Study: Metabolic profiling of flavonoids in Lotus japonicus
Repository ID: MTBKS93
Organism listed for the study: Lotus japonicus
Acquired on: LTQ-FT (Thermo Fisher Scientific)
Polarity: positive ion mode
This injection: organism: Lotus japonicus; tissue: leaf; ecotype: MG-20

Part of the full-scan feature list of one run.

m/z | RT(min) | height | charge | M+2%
1493.3274 | 39.40 | 2.1e4 | - | -
1369.0475 | 39.40 | 1.6e4 | - | -
224.7389 | 39.40 | 4.1e3 | - | -
1368.9630 | 39.47 | 2.1e4 | - | -
1012.5787 | 39.47 | 1.9e4 | - | -
229.1409 | 39.53 | 6.9e3 | - | -
309.9979 | 39.53 | 6.7e3 | - | -
367.2344 | 39.65 | 6.9e3 | 3 | -
270.1368 | 39.65 | 5.2e3 | - | -
949.5432 | 39.71 | 1.1e4 | - | -
559.3535 | 39.71 | 5.8e3 | - | -
1101.6308 | 39.71 | 5.1e3 | - | -
375.2258 | 39.78 | 5.5e3 | - | -
270.1416 | 39.78 | 4.4e3 | - | -
1123.8121 | 39.84 | 5.1e3 | - | -
997.3133 | 39.90 | 1.9e4 | - | -
272.1914 | 39.90 | 1.2e4 | - | -
561.8582 | 39.90 | 9.8e3 | 2 | -
1148.7613 | 39.90 | 7.2e3 | - | -
997.2789 | 39.90 | 4.6e3 | - | -
559.3626 | 39.97 | 1.6e4 | - | -
224.7346 | 39.97 | 5.8e3 | - | -
853.2537 | 40.03 | 7.3e3 | - | -
810.8762 | 40.03 | 5.0e3 | - | -
271.1848 | 40.09 | 1.4e4 | - | -
1139.6096 | 40.09 | 9.2e3 | - | -
1123.5430 | 40.09 | 6.7e3 | 1 | -
367.5642 | 40.09 | 6.5e3 | - | -
569.8200 | 40.09 | 4.1e3 | - | -
562.8359 | 40.16 | 1.7e4 | - | -
250.2093 | 40.16 | 1.0e4 | - | -
272.1912 | 40.22 | 1.3e4 | - | -
756.3660 | 40.28 | 2.2e4 | - | -
267.2362 | 40.28 | 8.1e3 | - | -
405.7086 | 40.28 | 6.5e3 | - | -
668.2311 | 40.34 | 1.6e4 | - | -
1122.3182 | 40.34 | 1.1e4 | 1 | -
609.2589 | 40.34 | 6.7e3 | - | -
1120.6865 | 40.34 | 5.1e3 | - | -
371.1316 | 40.41 | 1.7e4 | - | -
